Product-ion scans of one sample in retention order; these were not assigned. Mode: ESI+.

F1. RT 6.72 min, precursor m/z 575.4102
mzs: [575.4119,563.3664,505.3360,447.2913,412.3627,411.3643,389.2495,337.0991,244.9339,233.1705,224.1776,215.1471,204.1513,199.1688,175.1318,166.1268,157.1194,137.1065,117.0870,108.0833,101.0913,87.0378]
intensities: [0.23,0.12,0.26,0.30,0.36,0.16,0.26,0.12,0.12,0.20,0.12,0.21,0.22,0.29,0.32,0.32,0.26,0.18,0.40,1.00,0.18,0.12]

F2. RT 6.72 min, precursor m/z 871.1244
mzs: [871.1277,867.2485,863.1163,810.4470,795.5450,621.4301,563.3646,535.8685,505.3432,447.3065,441.1962,389.2543,291.2119,244.1680,233.1740,227.2039,206.1416,187.0988,175.1358,159.1361,117.0874,101.0910]
intensities: [1.00,0.18,0.15,0.15,0.26,0.22,0.25,0.16,0.15,0.19,0.17,0.18,0.25,0.24,0.27,0.17,0.19,0.19,0.22,0.19,0.34,0.28]

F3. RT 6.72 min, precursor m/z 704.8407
mzs: [447.3083,415.2405,409.2681,365.1353,328.1833,319.1769,302.2066,291.2154,291.1615,290.1576,283.2630,233.1737,203.0898,194.1066,193.7729,175.1306,159.1360,157.1176,117.0891,108.0817,99.0773,87.0404]
intensities: [0.11,0.16,0.18,1.00,0.23,0.23,0.15,0.20,0.17,0.30,0.16,0.40,0.20,0.13,0.12,0.43,0.12,0.37,0.71,0.19,0.38,0.12]

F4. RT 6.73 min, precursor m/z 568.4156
mzs: [566.5658,566.4883,565.5583,486.3836,485.3750,411.3632,349.2599,327.3398,310.3171,233.1746,195.1449,175.1313,166.1259,157.1182,137.1037,118.0933,117.0887,115.0756,108.0823,101.0915,99.0772,87.0409]
intensities: [0.16,0.15,0.13,0.27,0.24,0.68,0.12,0.09,0.13,0.38,0.11,0.60,0.19,0.20,0.39,0.13,0.64,0.22,1.00,0.12,0.30,0.16]

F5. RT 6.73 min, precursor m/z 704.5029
mzs: [702.5594,701.5506,496.8338,438.2899,425.3117,409.2922,365.1337,357.1992,328.1798,267.1747,251.8119,244.1604,233.1742,232.1097,228.8193,175.1274,166.1246,137.1056,117.0884,115.0729,108.0829,101.0914]
intensities: [0.22,0.49,0.22,0.22,0.20,0.27,1.00,0.21,0.21,0.26,0.21,0.19,0.36,0.20,0.20,0.46,0.32,0.26,0.97,0.37,0.34,0.33]

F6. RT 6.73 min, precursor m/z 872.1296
mzs: [872.1255,870.6180,869.6683,868.6486,868.1531,867.9614,795.5496,738.5032,621.4128,564.3748,563.3804,487.3208,447.2980,389.7597,389.2583,353.1390,331.7317,331.2229,302.2079,273.1799,186.1202,115.0733]
intensities: [1.00,0.33,0.38,0.40,0.31,0.20,0.24,0.32,0.27,0.20,0.47,0.37,0.30,0.27,0.29,0.30,0.32,0.30,0.26,0.35,0.41,0.25]

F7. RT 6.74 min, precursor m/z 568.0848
mzs: [566.4859,565.5636,565.4774,486.3812,485.3827,425.3084,411.3642,367.2740,327.3386,291.2153,233.1729,175.1318,166.1266,157.1222,137.1023,117.0873,115.0719,108.0825,101.0914,99.0766,87.0369,79.0582]
intensities: [0.18,0.28,0.21,0.23,0.64,0.18,0.42,0.16,0.19,0.17,0.30,0.90,0.59,0.18,0.48,0.79,0.29,1.00,0.11,0.24,0.15,0.11]

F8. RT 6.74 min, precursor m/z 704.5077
mzs: [702.5510,701.5573,365.1380,349.2584,328.1841,290.1501,284.2664,283.2626,233.1734,233.1147,195.1475,193.7750,175.1321,166.1259,159.1371,157.1210,146.1104,137.1058,117.0885,108.0816,101.0918,99.0768]
intensities: [0.50,0.76,1.00,0.25,0.18,0.21,0.18,0.19,0.53,0.18,0.21,0.34,0.58,0.19,0.17,0.38,0.18,0.26,0.76,0.44,0.28,0.24]

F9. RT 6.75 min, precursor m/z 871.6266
mzs: [871.6202,869.6764,869.5938,862.5968,853.5994,815.4132,795.5396,737.4678,679.4694,621.4095,547.3719,505.3254,447.3026,441.1590,389.2483,360.2611,273.1872,244.1640,215.1450,175.1397,166.1279,157.1011]
intensities: [1.00,0.38,0.34,0.18,0.20,0.16,0.33,0.24,0.26,0.42,0.16,0.28,0.28,0.19,0.25,0.19,0.35,0.25,0.30,0.17,0.16,0.26]

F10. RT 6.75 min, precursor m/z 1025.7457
mzs: [407.2968,349.2614,320.7419,320.2390,291.2168,289.1918,253.1919,233.1715,217.1809,215.1628,204.1528,195.1474,175.1298,166.1267,159.1352,157.1191,137.1055,117.0887,115.0710,108.0833,101.0903,99.0759]
intensities: [0.38,0.75,0.20,0.22,0.53,0.24,0.21,0.91,0.21,0.21,0.26,0.39,1.00,0.33,0.22,0.52,0.62,0.98,0.63,0.68,0.24,0.31]

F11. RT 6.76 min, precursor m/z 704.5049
mzs: [702.5551,701.5540,496.3270,483.3485,438.2955,409.2647,407.3028,366.1424,365.1374,357.2018,291.2098,283.2662,262.1981,233.1743,213.1176,175.1318,166.1269,157.1223,117.0874,108.0817,101.0921,99.0762]
intensities: [0.41,1.00,0.15,0.14,0.14,0.18,0.17,0.14,0.46,0.16,0.16,0.15,0.15,0.36,0.17,0.77,0.27,0.14,0.61,0.37,0.23,0.31]

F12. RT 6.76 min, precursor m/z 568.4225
mzs: [566.4849,566.4515,565.5660,565.4725,486.3832,485.3817,411.3606,320.2373,310.3108,291.2168,233.1744,195.1472,176.1318,175.1308,166.1245,157.1207,137.1052,117.0877,115.0730,108.0823,99.0762,87.0400]
intensities: [0.21,0.20,0.16,0.18,0.34,1.00,0.30,0.09,0.12,0.09,0.23,0.10,0.10,0.35,0.17,0.23,0.28,0.54,0.27,0.72,0.23,0.12]

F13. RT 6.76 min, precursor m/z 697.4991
mzs: [563.3740,525.3519,496.3350,467.3084,447.2908,438.8032,409.2628,389.2563,380.2457,351.2235,322.2051,313.1913,286.8530,267.1769,244.1665,215.1436,206.1375,186.1237,157.1038,117.0872,101.0932,99.0748]
intensities: [0.52,0.56,0.66,0.83,0.70,0.61,0.89,0.63,0.79,0.50,0.50,0.50,0.51,0.59,1.00,0.72,0.51,0.79,0.64,0.51,0.58,0.51]

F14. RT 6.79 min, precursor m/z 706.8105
mzs: [706.8172,704.8233,704.4946,703.5526,699.1590,366.1356,365.1365,291.2151,283.2607,233.1753,215.1448,204.1518,175.1311,166.1264,157.1203,137.1026,117.0867,115.0703,108.0840,101.0935,99.0762,87.0387]
intensities: [1.00,0.11,0.15,0.21,0.13,0.15,0.59,0.18,0.20,0.29,0.12,0.10,0.46,0.23,0.11,0.15,0.32,0.17,0.23,0.19,0.26,0.10]

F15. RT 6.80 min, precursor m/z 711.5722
mzs: [711.5745,709.5964,708.5622,707.8105,679.4571,621.4212,619.4111,505.3341,367.1438,366.1400,291.2187,233.1858,228.2042,195.7992,195.1484,186.1152,175.1313,166.1266,153.1124,137.1053,117.0877,115.0714]
intensities: [1.00,0.03,0.03,0.03,0.04,0.04,0.03,0.04,0.03,0.05,0.05,0.03,0.03,0.04,0.04,0.03,0.08,0.03,0.03,0.04,0.10,0.04]

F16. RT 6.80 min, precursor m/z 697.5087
mzs: [695.5132,563.3707,554.8712,525.3511,505.3354,496.3293,467.8087,467.3053,447.2869,438.2900,409.2646,389.2587,380.2444,273.1887,267.1752,247.8286,233.1752,215.1466,186.1215,157.1013,117.0872,81.0249]
intensities: [0.86,0.70,0.41,0.77,0.48,0.83,0.66,1.00,0.55,0.79,0.89,0.46,0.77,0.45,0.98,0.51,0.56,0.62,0.75,0.50,0.46,0.58]

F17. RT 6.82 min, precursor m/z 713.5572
mzs: [713.5587,711.5739,711.1353,710.1449,563.3726,505.3372,233.1787,195.1506,175.1290,166.1268,157.1172,117.0887,108.0812,101.0924]
intensities: [0.40,1.00,0.06,0.04,0.06,0.05,0.04,0.04,0.06,0.09,0.04,0.10,0.07,0.04]

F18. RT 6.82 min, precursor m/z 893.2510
mzs: [889.6592,796.5407,737.5057,677.4642,505.1051,446.1212,429.0877,415.0411,373.0999,372.1020,371.0984,359.0289,357.0679,356.0743,355.0686,299.0621,285.0014,273.1892,244.1678,239.0941,221.0845,117.0867]
intensities: [0.30,0.27,0.20,0.26,0.20,0.21,0.29,0.20,0.25,0.36,0.59,0.26,0.19,0.53,1.00,0.67,0.25,0.42,0.20,0.36,0.21,0.48]

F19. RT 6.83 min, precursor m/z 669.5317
mzs: [669.5289,667.6462,667.5425,666.5537,637.4279,634.5953,410.2969,365.1395,329.3146,325.2177,320.2428,312.2544,282.2876,258.1384,229.2061,221.0868,213.0432,175.1301,169.0490,159.1354,125.0670,117.0880]
intensities: [1.00,0.09,0.49,0.06,0.06,0.06,0.05,0.19,0.06,0.06,0.06,0.06,0.06,0.08,0.06,0.06,0.05,0.12,0.05,0.06,0.05,0.17]

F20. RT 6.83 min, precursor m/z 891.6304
mzs: [888.6398,888.1104,887.6379,737.4912,735.4964,679.4526,503.3192,503.1082,445.1214,429.0819,372.1049,371.1057,359.0270,357.0667,356.0714,355.0726,285.0077,273.1872,244.1669,223.0670,175.1337,81.0280]
intensities: [0.44,0.22,0.88,0.23,0.23,0.23,0.34,0.21,0.20,0.22,0.30,0.28,0.20,0.32,0.37,1.00,0.22,0.20,0.21,0.24,0.21,0.34]

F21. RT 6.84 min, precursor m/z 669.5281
mzs: [669.5273,667.5488,667.4415,667.4042,666.4415,660.5393,651.5332,648.5671,622.0347,580.4695,563.1855,522.2756,408.3593,365.1381,354.1755,349.2606,265.2556,201.1915,162.0998,135.1161,118.0805,99.0777]
intensities: [1.00,0.37,0.03,0.03,0.05,0.03,0.03,0.03,0.03,0.03,0.03,0.03,0.03,0.05,0.03,0.03,0.04,0.03,0.03,0.03,0.03,0.03]

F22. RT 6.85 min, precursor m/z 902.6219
mzs: [902.6271,900.6479,900.1309,899.1503,898.6622,867.4973,860.0211,822.7767,785.4039,765.1982,675.4147,622.4222,364.3223,355.0236,302.2011,273.1829,243.1430,235.1580,220.2141,159.1344,143.1060,101.0624]
intensities: [1.00,0.08,0.06,0.05,0.04,0.03,0.03,0.04,0.03,0.03,0.04,0.03,0.04,0.04,0.05,0.04,0.03,0.03,0.04,0.06,0.04,0.03]

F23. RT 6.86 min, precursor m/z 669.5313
mzs: [669.5272,667.6231,667.5522,667.3331,644.5857,571.3157,484.3572,444.0819,419.3122,392.3193,365.1321,363.2292,356.2224,325.1950,313.2642,311.2975,233.1677,227.2019,195.7986,118.0907,115.0817,89.0517]
intensities: [1.00,0.03,0.30,0.03,0.04,0.04,0.03,0.04,0.03,0.03,0.06,0.03,0.03,0.04,0.03,0.04,0.04,0.05,0.03,0.03,0.03,0.03]

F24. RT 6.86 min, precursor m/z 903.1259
mzs: [903.1245,901.6042,901.1454,900.8655,900.6435,899.7049,899.1389,853.6072,795.5501,747.8933,621.4329,603.9660,602.5746,478.8194,476.7855,330.1979,233.1725,217.1636,207.1385,177.1196,175.1323,87.0364]
intensities: [1.00,0.15,0.05,0.03,0.13,0.04,0.03,0.02,0.04,0.02,0.06,0.02,0.02,0.03,0.02,0.02,0.02,0.02,0.02,0.02,0.03,0.02]

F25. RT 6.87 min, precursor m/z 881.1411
mzs: [657.4700,425.3160,378.2779,349.2618,292.2208,291.7103,291.2164,289.2066,262.1981,233.1751,217.1087,204.1525,195.1495,175.1311,166.1263,157.1212,137.1061,117.0887,108.0823,101.0929,99.0769,87.0385]
intensities: [0.16,0.13,0.16,0.16,0.11,0.12,0.56,0.11,0.63,0.63,0.12,0.26,0.18,1.00,0.18,0.40,0.23,0.65,0.39,0.17,0.23,0.18]

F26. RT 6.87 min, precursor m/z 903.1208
mzs: [903.1226,901.1624,901.1298,900.6389,900.1346,891.6123,490.3116,447.3071,417.2853,389.2668,362.2149,302.2053,293.1995,273.1938,236.1688,233.1764,215.1842,186.1197,117.0857,115.0691,101.0974,99.0793]
intensities: [1.00,0.04,0.03,0.11,0.15,0.02,0.03,0.03,0.02,0.03,0.02,0.04,0.03,0.03,0.02,0.03,0.02,0.04,0.03,0.03,0.02,0.02]

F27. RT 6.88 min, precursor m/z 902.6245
mzs: [902.6216,900.6509,900.1399,899.6553,899.1337,797.5522,795.5351,710.8153,679.4982,677.4319,622.4276,621.4197,592.9336,564.3701,505.3354,447.2905,360.2532,253.1921,244.1655,233.1714,217.1108,157.1198]
intensities: [1.00,0.16,0.10,0.02,0.02,0.02,0.02,0.02,0.03,0.02,0.02,0.02,0.03,0.02,0.02,0.03,0.03,0.02,0.02,0.02,0.02,0.02]

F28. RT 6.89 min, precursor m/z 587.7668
mzs: [586.0486,569.3952,558.0115,525.9960,507.4357,465.3373,291.2180,281.2475,234.1801,233.1762,227.2041,176.1373,175.1317,166.1236,157.1196,133.0836,117.0875,115.0757,108.0821,101.0948,87.0369,79.0621]
intensities: [0.56,0.12,0.34,0.08,0.17,0.09,0.12,0.16,0.08,0.21,0.18,0.09,0.30,0.17,0.19,0.10,1.00,0.27,0.46,0.10,0.11,0.15]

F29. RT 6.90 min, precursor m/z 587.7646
mzs: [586.0447,558.0175,541.4072,507.4322,425.3105,367.2671,262.1935,234.1789,233.1749,204.1576,195.1491,175.1312,166.1262,157.1211,137.1054,135.0985,118.0949,117.0882,115.0724,108.0825,99.0773,87.0389]
intensities: [0.35,0.16,0.11,0.14,0.16,0.09,0.10,0.12,0.47,0.10,0.16,0.94,0.20,0.24,0.35,0.12,0.09,1.00,0.33,0.80,0.30,0.13]

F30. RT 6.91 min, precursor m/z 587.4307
mzs: [558.0163,541.3958,349.2581,309.2319,291.2215,262.1968,233.1755,227.2009,224.1686,204.1527,195.1469,176.1378,175.1310,166.1260,157.1221,137.1051,117.0878,115.0738,108.0829,101.0910,99.0760,87.0398]
intensities: [0.19,0.06,0.10,0.08,0.09,0.07,0.38,0.11,0.06,0.15,0.15,0.12,0.74,0.24,0.15,0.44,1.00,0.12,0.70,0.08,0.15,0.30]

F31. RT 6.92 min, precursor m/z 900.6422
mzs: [900.6509,896.9341,892.1311,865.5592,853.5761,795.5451,777.5306,737.5044,727.2132,679.4582,622.4197,621.4172,420.2898,418.2814,389.2565,371.2418,331.2173,302.2097,233.1696,215.1353,175.1303,113.0544]
intensities: [1.00,0.17,0.19,0.20,0.23,0.18,0.24,0.42,0.18,0.21,0.19,0.53,0.21,0.18,0.35,0.21,0.28,0.17,0.34,0.25,0.18,0.19]

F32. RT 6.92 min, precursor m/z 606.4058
mzs: [603.5438,603.4788,603.4559,603.4104,529.4060,415.2388,386.2256,357.1985,349.2109,349.1884,319.1810,261.1389,228.2038,227.1978,213.1181,193.7742,175.1334,174.0686,166.1329,117.0874,108.0821,101.0926]
intensities: [0.08,0.12,0.15,0.08,0.20,0.08,0.11,0.09,0.08,0.10,0.11,0.07,0.22,1.00,0.11,0.21,0.12,0.11,0.08,0.12,0.08,0.14]

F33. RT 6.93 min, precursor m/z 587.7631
mzs: [586.0427,558.0135,425.3122,349.2648,309.2258,291.2164,234.1761,233.1752,227.1995,215.1634,176.1324,175.1324,166.1242,157.1226,137.1052,118.0921,117.0881,115.0728,108.0824,101.0952,99.0769,87.0397]
intensities: [0.26,0.21,0.12,0.10,0.06,0.14,0.07,0.43,0.12,0.07,0.15,0.75,0.26,0.10,0.56,0.07,1.00,0.15,0.97,0.12,0.15,0.15]

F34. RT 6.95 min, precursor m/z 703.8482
mzs: [365.1367,290.1526,284.2675,283.2634,271.1541,253.1919,233.1794,232.1159,227.1991,224.1714,214.1235,204.1566,175.1317,166.1256,157.1204,155.0751,117.0879,115.0710,108.0830,101.0938,99.0752,87.0394]
intensities: [0.56,0.14,0.20,1.00,0.24,0.14,0.48,0.28,0.22,0.20,0.14,0.33,1.00,0.16,0.37,0.18,0.97,0.37,0.38,0.23,0.31,0.17]

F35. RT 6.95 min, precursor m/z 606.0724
mzs: [604.4861,603.4932,377.2244,357.7000,320.1747,290.1594,262.2064,262.1371,261.1361,249.0724,232.1140,228.2013,227.2001,215.1470,213.7833,213.1201,175.1276,174.0701,157.1224,117.0856,108.0789,99.0760]
intensities: [0.16,0.11,0.09,0.08,0.09,0.18,0.08,0.13,0.10,0.07,0.15,0.14,1.00,0.07,0.11,0.11,0.07,0.09,0.11,0.19,0.11,0.08]

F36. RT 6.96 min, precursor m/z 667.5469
mzs: [667.5479,665.4508,664.4567,663.4412,608.3931,607.3916,598.4702,552.3328,551.4366,551.3337,496.2693,440.2057,365.1385,327.0788,309.2729,283.2622,255.2185,236.1705,175.1306,159.1302,157.1022,103.0645]
intensities: [1.00,0.03,0.10,0.03,0.06,0.07,0.02,0.05,0.03,0.05,0.03,0.07,0.06,0.03,0.03,0.03,0.03,0.02,0.04,0.03,0.02,0.03]

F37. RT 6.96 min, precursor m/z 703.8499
mzs: [483.3560,435.2612,365.1375,291.2167,284.2609,283.2611,234.1724,233.1755,231.1634,213.7851,195.1488,193.7714,175.1297,166.1248,138.1093,137.1069,117.0885,115.0753,108.0844,101.0897,99.0759,87.0392]
intensities: [0.11,0.11,0.75,0.14,0.19,0.61,0.09,0.67,0.16,0.14,0.19,0.12,0.77,0.27,0.11,0.21,1.00,0.37,0.24,0.17,0.20,0.23]

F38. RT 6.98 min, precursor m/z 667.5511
mzs: [667.5487,665.5396,665.4578,664.5649,664.4568,608.3909,607.3824,553.3367,552.3306,552.2882,551.3196,496.2677,495.2691,439.2062,371.3364,365.1363,328.2822,311.2943,272.2068,248.1362,189.0912,108.0832]
intensities: [1.00,0.02,0.03,0.03,0.11,0.07,0.05,0.02,0.03,0.02,0.03,0.04,0.06,0.02,0.02,0.03,0.02,0.03,0.02,0.02,0.02,0.02]

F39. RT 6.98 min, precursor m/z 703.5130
mzs: [542.3903,425.3145,365.1377,349.2616,291.2146,284.2671,283.2635,247.8242,233.1757,195.1485,193.7710,175.1324,166.1257,159.1372,157.1225,137.1054,117.0878,115.0721,108.0821,101.0925,99.0764,87.0372]
intensities: [0.11,0.12,0.34,0.20,0.27,0.13,0.68,0.12,0.20,0.21,0.14,0.78,0.27,0.13,0.11,0.16,1.00,0.22,0.42,0.17,0.18,0.13]

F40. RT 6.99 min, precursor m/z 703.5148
mzs: [425.3081,366.1380,365.1329,349.2540,291.2148,284.2648,283.2627,255.2339,234.1762,233.1737,204.1467,195.1471,175.1307,166.1272,157.1194,137.1041,117.0877,115.0725,108.0820,101.0895,99.0755,87.0411]
intensities: [0.11,0.12,0.37,0.09,0.12,0.19,0.59,0.12,0.11,0.43,0.15,0.18,0.59,0.27,0.28,0.30,1.00,0.44,0.35,0.11,0.15,0.16]

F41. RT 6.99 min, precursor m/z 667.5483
mzs: [667.5466,665.5435,665.4683,664.5642,664.5068,664.4509,609.3987,608.3929,607.3884,584.0289,552.3358,551.3315,496.2727,495.2723,440.2086,439.2035,415.2788,391.3137,327.0762,311.3520,284.2709,175.1268]
intensities: [1.00,0.03,0.03,0.03,0.02,0.09,0.04,0.09,0.07,0.02,0.07,0.04,0.03,0.04,0.03,0.03,0.02,0.02,0.03,0.02,0.02,0.03]

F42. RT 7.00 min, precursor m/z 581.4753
mzs: [581.4789,579.4916,578.6667,563.5079,562.9037,558.0170,547.4672,530.2767,517.4449,507.2634,472.7657,426.3403,411.3663,395.3764,393.9695,337.3073,310.3151,309.1479,299.2539,295.2668,281.2470,180.1481]
intensities: [1.00,0.10,0.07,0.04,0.04,0.04,0.04,0.04,0.03,0.03,0.03,0.03,0.12,0.03,0.03,0.03,0.03,0.03,0.05,0.03,0.03,0.03]

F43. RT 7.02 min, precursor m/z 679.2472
mzs: [366.1407,365.1360,338.1069,337.1060,283.2643,117.0893]
intensities: [0.33,1.00,0.12,0.46,0.09,0.07]

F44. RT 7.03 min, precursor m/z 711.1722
mzs: [709.5964,708.5752,707.4861,389.2442,366.1408,365.1379,291.2184,273.1920,244.1672,233.1722,224.1710,215.1479,175.1323,159.1350,157.1207,137.1046,117.0881,108.0818,101.0924,99.0769,87.0398,81.0271]
intensities: [0.25,0.22,0.26,0.24,0.36,0.79,0.38,0.31,0.29,0.98,0.42,0.70,1.00,0.38,0.43,0.78,0.81,0.47,0.28,0.32,0.30,0.25]

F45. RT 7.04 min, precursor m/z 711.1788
mzs: [708.5891,679.4668,447.2992,366.1394,365.1385,317.8961,293.2048,291.2170,253.8497,234.8342,233.1734,204.1608,195.1498,175.1315,166.1252,159.1368,157.1221,137.1035,117.0870,115.0727,108.0837,99.0757]
intensities: [0.25,0.15,0.19,0.24,0.19,0.12,0.13,0.14,0.15,0.17,0.42,0.13,0.25,0.49,0.38,0.16,0.34,0.46,1.00,0.34,0.31,0.12]

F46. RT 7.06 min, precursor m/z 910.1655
mzs: [658.4985,657.4735,484.3629,445.3264,349.2521,320.7405,320.2402,292.2267,262.1931,233.1728,232.1736,224.1643,204.1498,195.1485,175.1305,159.1411,157.1192,137.1055,117.0878,115.0760,108.0827,101.0966]
intensities: [0.15,0.15,0.17,0.14,0.20,0.17,0.26,0.18,0.38,1.00,0.14,0.19,0.19,0.31,0.85,0.20,0.34,0.19,0.47,0.28,0.48,0.21]

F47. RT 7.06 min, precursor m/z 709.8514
mzs: [707.5752,707.4957,707.1495,706.8146,706.4901,505.3292,389.2448,366.1447,365.1356,291.2152,233.1760,215.1467,186.1224,177.1132,175.1307,166.1241,157.1161,137.1044,117.0886,115.0736,108.0825,99.0758]
intensities: [0.36,0.14,0.18,0.19,0.25,0.22,0.13,0.15,1.00,0.19,0.39,0.31,0.20,0.11,0.43,0.17,0.20,0.55,0.25,0.20,0.34,0.15]

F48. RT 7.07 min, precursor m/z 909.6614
mzs: [483.3503,349.2559,300.2206,291.7215,291.2178,262.1978,234.1710,233.1739,231.1562,204.1532,195.1524,176.1375,175.1308,166.1244,157.1188,137.1037,117.0885,115.0717,108.0796,101.0958,99.0779,87.0395]
intensities: [0.22,0.15,0.16,0.14,0.43,0.47,0.16,1.00,0.13,0.31,0.14,0.18,0.58,0.22,0.19,0.29,0.49,0.53,0.16,0.20,0.17,0.16]

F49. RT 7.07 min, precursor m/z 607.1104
mzs: [605.5077,541.4195,523.3882,411.3615,367.2680,337.1051,309.2318,291.2187,283.2666,233.1780,231.1771,218.9929,195.1453,175.1315,166.1252,157.1226,151.1198,137.1058,117.0876,115.0728,108.0826,87.0409]
intensities: [0.31,0.11,0.11,0.13,0.11,0.19,0.17,0.37,0.14,0.14,0.11,0.11,0.23,0.90,0.44,0.21,0.17,0.35,1.00,0.21,0.42,0.35]

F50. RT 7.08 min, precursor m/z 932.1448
mzs: [932.1482,930.6414,930.1805,929.7361,929.6713,929.6422,929.1606,913.3789,831.5606,825.9646,737.4932,622.4545,563.3852,447.2841,361.0306,303.2113,292.2211,235.1496,233.1750,214.0764,117.0894,87.0414]
intensities: [1.00,0.17,0.10,0.03,0.08,0.08,0.14,0.02,0.02,0.03,0.03,0.04,0.03,0.03,0.03,0.03,0.03,0.03,0.05,0.02,0.04,0.02]

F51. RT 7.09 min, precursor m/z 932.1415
mzs: [932.1449,930.3055,930.1594,930.0530,929.6759,929.1774,889.7395,854.5872,737.5049,735.4785,621.4147,561.3760,505.3441,389.2408,348.7628,303.2139,280.1718,257.0352,244.1643,177.1145,175.1320,81.0220]
intensities: [1.00,0.03,0.06,0.05,0.17,0.06,0.03,0.02,0.04,0.03,0.05,0.02,0.02,0.03,0.02,0.03,0.02,0.02,0.02,0.05,0.06,0.03]

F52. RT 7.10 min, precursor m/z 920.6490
mzs: [917.6223,917.1168,853.5795,795.5479,737.5011,679.4615,621.4174,563.3740,505.3477,447.2914,360.2462,331.2260,302.2086,273.1845,244.1733,215.1444,186.1230,175.1291,159.1344,117.0883,101.0923,99.0784]
intensities: [0.52,0.68,0.45,0.42,0.74,0.69,0.56,0.38,0.49,0.64,0.62,0.89,0.75,0.83,0.40,1.00,0.80,0.88,0.40,0.42,0.38,0.54]

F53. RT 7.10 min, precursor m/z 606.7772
mzs: [573.3947,528.4664,425.3028,367.2715,291.2152,251.1879,233.1760,213.9393,204.1584,195.1057,194.1076,175.1305,166.1283,157.1205,137.1045,117.0886,115.0718,108.0814,101.0927,99.0772,83.0816,81.0660]
intensities: [0.10,0.10,0.10,0.12,0.27,0.10,0.22,0.09,0.12,0.13,0.10,0.83,0.24,0.32,0.60,0.74,0.66,1.00,0.26,0.64,0.13,0.14]

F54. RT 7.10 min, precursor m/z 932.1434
mzs: [932.1424,930.1709,929.6639,929.4235,929.1608,921.6583,795.5405,737.5089,679.9717,679.4591,621.4177,505.3461,389.2472,331.2118,302.2097,233.1726,215.1590,215.1379,206.1418,203.1183,186.1248,99.0779]
intensities: [1.00,0.11,0.21,0.03,0.15,0.02,0.04,0.03,0.03,0.02,0.04,0.03,0.03,0.02,0.05,0.03,0.03,0.03,0.03,0.02,0.04,0.04]

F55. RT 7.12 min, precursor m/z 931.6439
mzs: [931.6417,929.6702,929.1703,927.6735,920.6770,775.9157,753.5195,737.4943,680.4371,679.4636,678.4598,621.4083,564.3727,563.3694,447.2930,359.2476,256.0305,244.1700,215.1413,186.1221,175.1338,117.0884]
intensities: [1.00,0.15,0.08,0.01,0.02,0.01,0.01,0.02,0.01,0.03,0.01,0.02,0.02,0.04,0.03,0.02,0.01,0.03,0.03,0.02,0.02,0.05]

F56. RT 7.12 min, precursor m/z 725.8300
mzs: [725.8291,723.5796,664.4543,663.4504,621.4175,551.3290,496.3345,445.2590,438.2925,409.2626,365.1475,309.2743,291.2188,290.1559,233.1777,233.1292,175.1339,137.1062,117.0874,115.0738,108.0823,99.0762]
intensities: [1.00,0.08,0.13,0.17,0.07,0.12,0.07,0.07,0.08,0.09,0.07,0.12,0.07,0.06,0.20,0.08,0.20,0.07,0.20,0.11,0.08,0.09]

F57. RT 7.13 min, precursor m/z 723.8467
mzs: [723.8361,664.4604,663.4491,607.3945,563.3707,551.3415,467.3007,447.2972,349.2617,328.1823,306.2131,271.1642,233.1748,193.7695,175.1322,161.0799,157.1185,133.0866,117.0901,115.0792,108.0810,101.0941]
intensities: [0.21,0.34,1.00,0.34,0.35,0.32,0.22,0.22,0.31,0.32,0.21,0.24,0.46,0.22,0.87,0.25,0.46,0.21,0.52,0.34,0.35,0.29]

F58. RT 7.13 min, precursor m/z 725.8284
mzs: [725.8278,724.1830,723.8374,723.5727,665.4719,664.4558,663.4577,607.3888,505.3275,383.2587,328.1883,233.1751,215.1484,213.1210,195.1497,175.1330,137.1032,117.0894,115.0710,108.0835,101.0931,87.0404]
intensities: [1.00,0.09,0.06,0.06,0.05,0.08,0.15,0.11,0.07,0.05,0.06,0.13,0.07,0.09,0.07,0.13,0.06,0.15,0.07,0.07,0.06,0.07]

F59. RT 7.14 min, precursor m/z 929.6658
mzs: [929.6661,854.5822,853.5922,738.5096,737.4954,679.4610,678.4611,621.4150,447.2989,398.2805,371.2415,349.2672,273.2096,273.1861,244.1698,235.1614,215.1449,186.1237,175.1259,157.1260,117.0834,115.0756]
intensities: [1.00,0.11,0.13,0.21,0.24,0.20,0.15,0.30,0.15,0.13,0.12,0.12,0.12,0.28,0.16,0.16,0.21,0.19,0.12,0.14,0.21,0.13]

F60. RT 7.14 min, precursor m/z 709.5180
mzs: [707.5840,679.4595,505.3315,447.2985,365.1352,291.2233,279.1956,244.1665,233.1747,215.1494,195.8026,195.1514,186.1232,175.1292,166.1265,157.1042,137.1040,117.0885,115.0722,108.0827,99.0771,87.0387]
intensities: [0.48,0.21,0.20,0.34,1.00,0.24,0.20,0.24,0.67,0.40,0.22,0.32,0.29,0.78,0.51,0.20,0.54,0.68,0.26,0.49,0.36,0.22]

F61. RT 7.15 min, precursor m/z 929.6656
mzs: [929.6633,920.6358,911.6256,795.5371,738.5043,737.5013,679.4639,677.4659,621.4109,563.3810,506.3394,505.3388,487.3364,447.2848,331.2107,233.1771,215.1462,186.1229,175.1302,157.1028,117.0905,87.0397]
intensities: [1.00,0.13,0.15,0.14,0.18,0.32,0.13,0.18,0.22,0.28,0.13,0.18,0.15,0.19,0.17,0.12,0.23,0.20,0.26,0.30,0.24,0.12]

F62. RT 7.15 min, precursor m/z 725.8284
mzs: [725.8271,723.5591,685.4482,680.4556,664.4485,663.4551,608.3925,463.2624,380.2380,357.2101,291.2173,261.1304,233.1770,194.7739,175.1300,166.1288,159.1364,155.0784,117.0873,108.0814,99.0764,87.0395]
intensities: [1.00,0.11,0.08,0.09,0.11,0.17,0.13,0.08,0.11,0.10,0.10,0.11,0.28,0.08,0.17,0.14,0.10,0.14,0.31,0.15,0.17,0.18]

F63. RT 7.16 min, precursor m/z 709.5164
mzs: [707.5787,563.3751,505.3345,447.2918,365.1374,291.2169,273.1907,244.1642,233.1757,215.1474,195.1505,186.1225,175.1310,166.1266,157.1210,137.1041,118.0908,117.0888,115.0724,108.0820,99.0769,87.0400]
intensities: [0.51,0.24,0.23,0.23,0.61,0.20,0.41,0.34,0.54,0.35,0.25,0.32,0.74,0.57,0.39,0.56,0.18,1.00,0.39,0.64,0.41,0.22]

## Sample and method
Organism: Homo sapiens
Mass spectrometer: maXis
Sample: clinical group: healthy; material: skin
Data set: DrugMetabolism
MassIVE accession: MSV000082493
